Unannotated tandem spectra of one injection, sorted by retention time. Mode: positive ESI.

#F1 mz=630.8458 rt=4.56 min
{229.152, 100}; {187.104, 19}; {231.167, 11}; {215.099, 10}; {230.154, 10}; {292.124, 6}; {136.072, 5}; {213.159, 4}; {421.179, 4}; {232.163, 4}; {245.115, 4}; {181.095, 3}; {461.275, 3}; {197.122, 3}; {137.076, 3}; {202.132, 3}; {348.112, 3}; {185.161, 3}; {367.225, 3}; {155.096, 2}; {180.071, 2}; {102.053, 2}; {266.157, 2}; {187.140, 2}; {262.063, 2}; {86.092, 2}; {227.174, 2}; {344.142, 2}; {303.145, 2}; {375.164, 2}; {157.093, 2}; {188.113, 2}; {275.104, 2}; {572.235, 2}; {629.327, 2}; {226.159, 2}

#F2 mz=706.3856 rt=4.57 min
{200.137, 100}; {175.104, 50}; {306.144, 44}; {245.114, 37}; {631.306, 24}; {104.050, 23}; {229.152, 15}; {326.163, 15}; {632.321, 15}; {227.100, 13}; {201.138, 12}; {583.341, 11}; {176.108, 11}; {455.260, 10}; {199.142, 10}; {228.135, 9}; {584.322, 9}; {633.309, 9}; {307.149, 8}; {290.021, 8}; {583.308, 8}; {514.231, 8}; {391.228, 7}; {232.121, 7}; {261.123, 7}; {426.251, 7}; {161.074, 7}; {202.126, 7}; {136.074, 7}; {134.115, 6}; {197.140, 6}; {535.324, 6}; {129.100, 6}; {486.258, 6}; {321.095, 6}; {554.344, 6}

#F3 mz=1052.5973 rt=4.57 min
{245.111, 100}; {827.435, 39}; {828.440, 22}; {373.164, 18}; {829.439, 12}; {322.138, 11}; {1044.101, 8}; {905.444, 8}; {583.325, 7}; {927.501, 7}; {648.315, 5}; {968.581, 5}; {213.990, 5}; {584.324, 5}; {204.081, 4}; {926.501, 4}; {1004.974, 4}; {1044.572, 4}; {928.475, 4}; {1043.584, 4}; {1038.255, 4}; {631.366, 4}; {234.113, 4}; {1028.176, 4}; {904.468, 4}; {647.331, 3}; {649.290, 3}; {688.240, 3}; {246.108, 3}; {374.192, 3}; {764.418, 3}; {1045.080, 3}

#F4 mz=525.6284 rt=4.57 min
{187.139, 100}; {229.152, 72}; {215.136, 27}; {230.150, 16}; {431.203, 11}; {141.097, 9}; {217.078, 9}; {251.144, 8}; {216.136, 8}; {227.108, 6}; {316.192, 6}; {476.227, 6}; {183.150, 6}; {187.089, 6}; {188.136, 6}; {218.080, 6}; {122.096, 5}; {489.235, 5}; {433.268, 5}; {294.173, 5}; {127.046, 5}; {225.100, 5}; {189.079, 4}; {185.168, 4}; {253.146, 4}; {460.180, 4}; {110.066, 4}; {269.186, 4}; {297.189, 4}; {439.224, 4}; {101.068, 4}; {166.089, 4}; {471.225, 4}; {244.088, 4}; {283.145, 4}; {150.064, 4}

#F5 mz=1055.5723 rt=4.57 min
{245.113, 100}; {827.433, 28}; {828.430, 28}; {486.268, 13}; {647.314, 13}; {906.464, 10}; {583.320, 10}; {1053.562, 9}; {373.173, 9}; {342.185, 8}; {968.552, 8}; {1052.557, 7}; {829.431, 7}; {1055.585, 7}; {926.474, 7}; {1044.062, 7}; {536.306, 6}; {323.146, 6}; {562.243, 6}; {246.114, 6}; {326.194, 6}; {771.891, 6}; {535.322, 5}; {315.163, 5}; {1046.730, 5}; {357.165, 5}; {638.378, 5}; {366.142, 5}; {322.154, 5}; {1051.438, 5}; {472.290, 5}; {537.293, 5}; {969.091, 4}; {777.400, 4}

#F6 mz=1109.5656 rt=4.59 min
{1109.571, 100}; {548.272, 55}; {792.394, 50}; {793.390, 29}; {863.423, 14}; {887.466, 14}; {549.276, 13}; {888.466, 12}; {570.290, 11}; {562.306, 11}; {788.395, 8}; {245.117, 7}; {1034.531, 7}; {571.303, 6}; {318.179, 5}; {889.460, 5}; {695.379, 5}; {794.403, 5}; {1035.505, 5}; {326.175, 5}; {415.235, 5}; {563.323, 4}; {327.179, 4}; {1060.871, 4}; {1028.218, 4}; {792.089, 4}; {227.105, 4}; {641.320, 4}; {473.238, 4}; {1063.423, 4}; {444.227, 4}; {471.217, 4}; {316.200, 3}; {1030.748, 3}; {186.124, 3}; {863.361, 3}

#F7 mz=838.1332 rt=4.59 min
{245.112, 100}; {653.352, 19}; {583.325, 15}; {246.113, 10}; {654.364, 9}; {373.170, 8}; {584.316, 8}; {624.366, 7}; {827.425, 6}; {828.428, 6}; {247.120, 4}; {655.363, 4}; {342.176, 4}; {475.218, 3}; {392.191, 3}; {635.366, 3}; {638.344, 3}; {522.274, 3}; {231.170, 3}; {472.298, 3}; {242.149, 2}; {228.110, 2}; {414.716, 2}; {313.145, 2}; {455.272, 2}; {486.247, 2}; {636.357, 2}; {590.801, 2}; {751.419, 2}; {209.085, 2}; {263.134, 2}; {453.242, 2}; {249.161, 2}; {175.072, 2}; {193.122, 2}; {296.196, 2}

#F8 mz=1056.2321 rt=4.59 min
{245.111, 100}; {1052.545, 79}; {1053.548, 62}; {827.433, 51}; {1054.573, 40}; {588.305, 30}; {647.306, 27}; {828.425, 25}; {246.116, 15}; {322.138, 15}; {1056.238, 14}; {905.461, 13}; {927.509, 12}; {648.311, 12}; {829.417, 11}; {465.246, 10}; {583.318, 10}; {373.167, 10}; {421.209, 9}; {906.479, 9}; {969.534, 9}; {326.169, 8}; {1054.031, 8}; {589.303, 8}; {709.378, 8}; {535.324, 7}; {775.375, 7}; {907.472, 6}; {325.143, 6}; {1044.596, 6}; {278.133, 6}; {968.550, 6}; {1034.646, 6}; {494.226, 6}; {593.278, 6}; {1009.076, 6}

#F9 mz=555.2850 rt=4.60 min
{120.080, 100}; {223.106, 97}; {227.103, 42}; {219.148, 39}; {247.142, 38}; {326.171, 38}; {471.225, 21}; {217.131, 21}; {318.177, 14}; {548.274, 13}; {473.242, 12}; {199.106, 11}; {245.130, 11}; {316.161, 11}; {542.253, 9}; {415.229, 7}; {224.111, 7}; {228.102, 6}; {445.247, 6}; {248.147, 6}; {344.194, 6}; {472.219, 6}; {534.306, 6}; {220.150, 5}; {322.170, 5}; {544.314, 4}; {330.184, 4}; {374.173, 4}; {121.081, 4}; {327.170, 4}; {496.275, 4}; {229.158, 4}; {445.192, 4}; {169.094, 3}; {472.255, 3}; {103.055, 3}

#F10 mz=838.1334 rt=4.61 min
{245.112, 100}; {653.362, 25}; {583.320, 20}; {654.350, 7}; {584.318, 7}; {229.153, 6}; {246.119, 6}; {635.353, 6}; {636.344, 5}; {827.416, 4}; {682.382, 4}; {227.105, 4}; {625.362, 4}; {373.171, 4}; {827.456, 4}; {314.179, 4}; {200.154, 3}; {655.365, 3}; {624.367, 3}; {475.215, 3}; {403.194, 3}; {342.182, 3}; {638.371, 3}; {828.433, 3}; {453.245, 3}; {784.942, 3}; {540.292, 3}; {624.418, 3}; {585.334, 3}; {472.286, 3}; {630.394, 3}; {523.265, 3}; {332.181, 3}; {513.769, 2}; {183.107, 2}; {396.261, 2}

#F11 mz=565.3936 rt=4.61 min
{565.396, 100}; {219.149, 32}; {120.080, 23}; {217.132, 11}; {136.075, 10}; {214.163, 7}; {104.061, 7}; {215.138, 7}; {116.074, 7}; {223.105, 6}; {199.111, 6}; {312.158, 6}; {227.097, 6}; {220.160, 6}; {230.163, 6}; {326.176, 6}; {229.158, 6}; {353.176, 5}; {185.130, 5}; {337.249, 5}; {547.395, 5}; {287.072, 4}; {215.112, 4}; {294.061, 4}; {322.168, 4}; {129.096, 4}; {170.107, 4}; {202.120, 4}; {352.006, 4}; {413.904, 4}; {371.186, 4}; {121.080, 4}; {177.089, 4}

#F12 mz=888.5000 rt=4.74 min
{229.153, 100}; {302.169, 10}; {439.289, 10}; {397.239, 10}; {498.286, 10}; {888.500, 9}; {303.171, 8}; {284.160, 8}; {341.180, 7}; {211.138, 7}; {516.300, 6}; {730.387, 6}; {87.057, 6}; {440.292, 5}; {263.116, 5}; {244.127, 5}; {342.150, 5}; {230.158, 5}; {415.243, 4}; {387.258, 4}; {740.900, 4}; {497.259, 4}; {789.443, 4}; {859.417, 4}; {554.285, 4}; {344.174, 4}; {775.395, 4}; {857.738, 4}; {865.406, 4}; {631.315, 4}; {298.134, 4}; {231.157, 4}; {342.243, 4}; {208.083, 3}; {274.103, 3}; {416.264, 3}

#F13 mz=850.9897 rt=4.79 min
{441.304, 100}; {231.168, 100}; {437.200, 49}; {550.280, 45}; {607.304, 31}; {324.228, 25}; {232.167, 24}; {86.094, 22}; {438.203, 17}; {803.424, 15}; {200.139, 15}; {792.954, 15}; {442.310, 12}; {551.281, 12}; {169.131, 12}; {523.299, 10}; {211.145, 9}; {439.213, 9}; {245.109, 9}; {522.295, 9}; {458.262, 9}; {440.216, 8}; {344.138, 8}; {631.329, 8}; {291.168, 8}; {186.121, 7}; {116.069, 7}; {228.145, 7}; {792.454, 7}; {483.013, 7}; {583.312, 7}; {431.196, 6}; {626.306, 6}; {298.153, 6}; {516.798, 6}; {668.406, 6}

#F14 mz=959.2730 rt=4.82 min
{245.111, 100}; {583.333, 18}; {246.119, 16}; {682.396, 11}; {101.069, 10}; {455.245, 9}; {933.552, 8}; {827.415, 7}; {638.371, 7}; {120.083, 7}; {463.246, 6}; {245.072, 6}; {328.998, 6}; {395.276, 6}; {344.187, 5}; {148.061, 5}; {353.183, 5}; {697.148, 5}; {252.034, 5}; {445.252, 5}; {640.414, 5}; {592.144, 5}; {129.140, 5}; {562.036, 4}; {828.434, 4}; {953.712, 4}; {409.242, 4}; {228.177, 4}; {167.111, 4}; {427.259, 4}; {166.106, 4}; {894.022, 4}; {503.293, 4}; {166.047, 4}

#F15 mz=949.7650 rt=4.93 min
{245.112, 100}; {246.112, 23}; {584.317, 13}; {340.157, 11}; {827.432, 10}; {583.316, 10}; {707.369, 9}; {828.419, 7}; {519.291, 6}; {404.231, 5}; {229.154, 4}; {463.258, 4}; {609.336, 4}; {555.336, 4}; {357.138, 4}; {927.487, 4}; {933.514, 4}; {680.395, 4}; {210.092, 4}; {351.200, 4}; {529.252, 4}; {625.297, 3}; {664.336, 3}; {946.188, 3}; {249.109, 3}; {849.117, 3}; {409.240, 3}; {653.343, 3}; {213.109, 3}; {413.262, 3}

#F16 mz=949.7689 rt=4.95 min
{245.111, 100}; {583.326, 22}; {246.116, 19}; {395.255, 6}; {101.068, 6}; {827.425, 5}; {300.190, 5}; {463.251, 5}; {453.245, 5}; {708.371, 4}; {828.429, 4}; {373.171, 4}; {584.318, 4}; {475.266, 3}; {386.206, 3}; {296.185, 3}; {391.233, 3}; {455.264, 3}; {610.368, 3}; {355.152, 3}; {396.266, 3}; {229.155, 3}; {543.239, 3}; {834.446, 3}; {265.081, 3}; {351.676, 3}; {244.129, 3}; {711.429, 3}; {342.166, 3}; {268.936, 2}; {521.392, 2}; {743.950, 2}; {295.152, 2}; {461.241, 2}; {547.284, 2}; {934.576, 2}

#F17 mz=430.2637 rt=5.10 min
{430.262, 100}; {235.160, 56}; {147.115, 46}; {97.060, 38}; {353.236, 37}; {371.257, 34}; {169.102, 34}; {372.259, 33}; {157.016, 29}; {181.085, 29}; {197.132, 28}; {238.161, 28}; {124.086, 27}; {247.156, 26}; {336.234, 26}; {416.225, 26}; {113.057, 25}; {157.100, 25}; {374.203, 25}; {162.100, 24}; {245.151, 23}; {273.106, 23}; {185.125, 22}

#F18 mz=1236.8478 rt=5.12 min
{424.303, 100}; {813.548, 30}; {830.575, 28}; {425.306, 26}; {814.554, 18}; {831.577, 15}; {389.266, 13}; {835.530, 9}; {353.245, 5}; {426.311, 5}; {832.576, 5}; {407.276, 4}; {815.552, 4}; {390.269, 3}; {371.257, 2}; {408.280, 2}; {429.258, 2}; {354.244, 1}; {795.543, 1}

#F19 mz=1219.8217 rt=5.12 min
{813.550, 100}; {389.267, 82}; {814.553, 57}; {353.245, 30}; {390.270, 22}; {371.255, 16}; {407.276, 14}; {815.555, 12}; {795.540, 10}; {354.247, 7}; {335.235, 5}; {796.542, 5}; {372.258, 5}; {391.271, 3}; {408.283, 3}; {816.554, 2}; {797.538, 2}; {336.241, 1}; {355.249, 1}; {409.281, 1}

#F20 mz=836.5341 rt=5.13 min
{429.259, 100}; {430.261, 29}; {447.268, 27}; {448.272, 7}; {431.263, 4}; {836.543, 4}; {353.244, 4}; {389.268, 3}; {354.250, 3}; {390.271, 2}; {391.274, 2}; {425.308, 2}; {424.307, 1}; {355.255, 1}; {371.254, 1}; {449.275, 1}; {335.237, 1}

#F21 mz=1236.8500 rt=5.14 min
{424.302, 100}; {830.573, 27}; {813.548, 27}; {425.305, 27}; {814.550, 15}; {831.576, 15}; {389.266, 13}; {835.528, 7}; {353.245, 5}; {426.307, 4}; {815.552, 4}; {407.275, 4}; {832.580, 4}; {390.271, 3}; {429.256, 3}; {371.254, 2}

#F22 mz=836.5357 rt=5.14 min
{429.258, 100}; {447.269, 28}; {430.263, 27}; {448.273, 7}; {431.262, 4}; {389.266, 3}; {353.243, 3}; {836.542, 3}; {390.273, 2}; {354.248, 2}; {470.284, 2}; {372.257, 2}; {371.254, 2}; {449.277, 2}; {424.302, 2}; {425.310, 1}; {391.272, 1}

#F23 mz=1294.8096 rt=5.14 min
{835.531, 100}; {836.534, 50}; {837.533, 13}; {831.573, 10}; {888.534, 10}; {830.582, 10}; {429.259, 9}; {893.493, 7}; {424.303, 6}; {832.577, 5}; {425.309, 5}; {889.540, 5}; {890.535, 4}; {447.270, 3}; {838.540, 3}; {814.549, 3}; {487.217, 2}; {813.545, 2}; {430.260, 2}; {482.256, 2}; {482.304, 2}; {891.532, 2}; {483.256, 2}; {833.591, 2}; {894.479, 1}; {484.262, 1}; {815.550, 1}

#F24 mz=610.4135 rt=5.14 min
{353.244, 100}; {389.265, 52}; {371.254, 45}; {335.234, 28}; {354.250, 21}; {390.266, 15}; {271.169, 13}; {245.152, 13}; {372.259, 9}; {336.236, 9}; {317.222, 6}; {272.166, 4}; {355.249, 3}; {407.274, 3}; {193.124, 3}; {227.139, 3}; {253.160, 2}; {285.178, 2}; {297.181, 2}; {311.201, 2}; {391.265, 2}; {209.131, 2}; {172.120, 2}; {225.159, 2}; {194.120, 2}; {341.160, 2}; {204.121, 1}; {424.296, 1}; {121.100, 1}; {318.231, 1}; {243.147, 1}; {323.177, 1}; {206.136, 1}; {337.237, 1}; {292.152, 1}; {307.235, 1}

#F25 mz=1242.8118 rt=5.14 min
{835.530, 100}; {836.533, 59}; {429.259, 56}; {425.306, 37}; {424.304, 36}; {837.536, 19}; {447.272, 18}; {430.262, 17}; {831.578, 10}; {815.552, 9}; {426.309, 9}; {389.269, 8}; {814.551, 7}; {832.577, 6}; {353.243, 5}; {448.275, 5}; {390.271, 4}; {816.559, 4}; {838.530, 4}; {813.549, 4}; {833.599, 3}; {372.263, 3}; {407.280, 3}; {833.029, 2}; {629.377, 2}; {830.568, 2}; {408.281, 2}; {354.236, 1}; {427.305, 1}; {449.262, 1}; {413.274, 1}; {817.546, 1}; {371.249, 1}; {428.234, 1}; {431.278, 1}

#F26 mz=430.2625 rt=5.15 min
{430.263, 100}; {197.133, 24}; {335.234, 20}; {371.248, 16}; {311.210, 14}; {318.221, 12}; {199.157, 11}; {175.149, 11}; {239.184, 11}; {323.115, 10}; {223.096, 10}; {239.131, 10}; {171.116, 10}; {183.112, 10}; {299.194, 10}; {413.188, 10}; {319.154, 9}; {81.065, 9}; {257.155, 9}; {207.169, 9}; {211.098, 9}; {373.266, 9}

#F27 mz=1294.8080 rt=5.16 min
{835.532, 100}; {836.533, 54}; {888.538, 12}; {424.304, 12}; {429.260, 11}; {837.534, 11}; {830.572, 10}; {893.483, 9}; {831.584, 9}; {832.582, 6}; {889.535, 5}; {425.307, 5}; {487.219, 5}; {813.557, 4}; {482.264, 3}; {890.530, 3}; {447.270, 3}; {814.558, 3}; {430.262, 2}; {448.276, 2}; {482.312, 2}; {894.484, 2}; {815.553, 2}; {891.537, 1}; {857.515, 1}; {389.265, 1}; {838.537, 1}; {481.326, 1}; {966.323, 1}

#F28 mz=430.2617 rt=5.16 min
{430.263, 100}; {353.239, 33}; {149.131, 29}; {111.094, 26}; {201.162, 25}; {93.068, 24}; {199.147, 24}; {163.145, 24}; {428.210, 24}; {198.052, 24}; {107.060, 23}; {392.187, 22}; {121.100, 20}; {271.171, 20}; {336.234, 20}; {133.088, 20}; {237.172, 20}; {171.112, 19}; {185.124, 19}; {196.120, 18}

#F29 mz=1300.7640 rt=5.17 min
{893.489, 100}; {487.215, 65}; {894.490, 61}; {895.495, 46}; {836.533, 40}; {835.532, 39}; {488.217, 25}; {837.552, 23}; {489.213, 15}; {896.485, 15}; {857.519, 12}; {858.526, 8}; {430.260, 5}; {897.495, 5}; {484.260, 5}; {839.537, 5}; {891.489, 5}; {429.265, 5}; {1187.807, 5}; {246.110, 5}; {482.276, 4}; {889.318, 4}; {712.372, 4}; {892.533, 4}

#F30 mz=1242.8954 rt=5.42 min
{426.318, 100}; {817.578, 99}; {818.581, 52}; {834.604, 44}; {427.321, 25}; {835.606, 23}; {373.271, 15}; {819.585, 14}; {839.558, 8}; {836.608, 7}; {428.322, 5}; {355.260, 4}; {799.562, 4}; {391.282, 4}; {374.276, 4}; {431.276, 3}; {820.586, 2}; {800.578, 2}; {837.607, 1}

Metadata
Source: Mus musculus
Instrument: maXis
Preparation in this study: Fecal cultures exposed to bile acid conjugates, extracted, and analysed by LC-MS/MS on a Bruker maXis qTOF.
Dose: 25 uM
Method: LC-MS maXis
Treatment: Leu-conjugated bile acid
Material: fecal culture
Title: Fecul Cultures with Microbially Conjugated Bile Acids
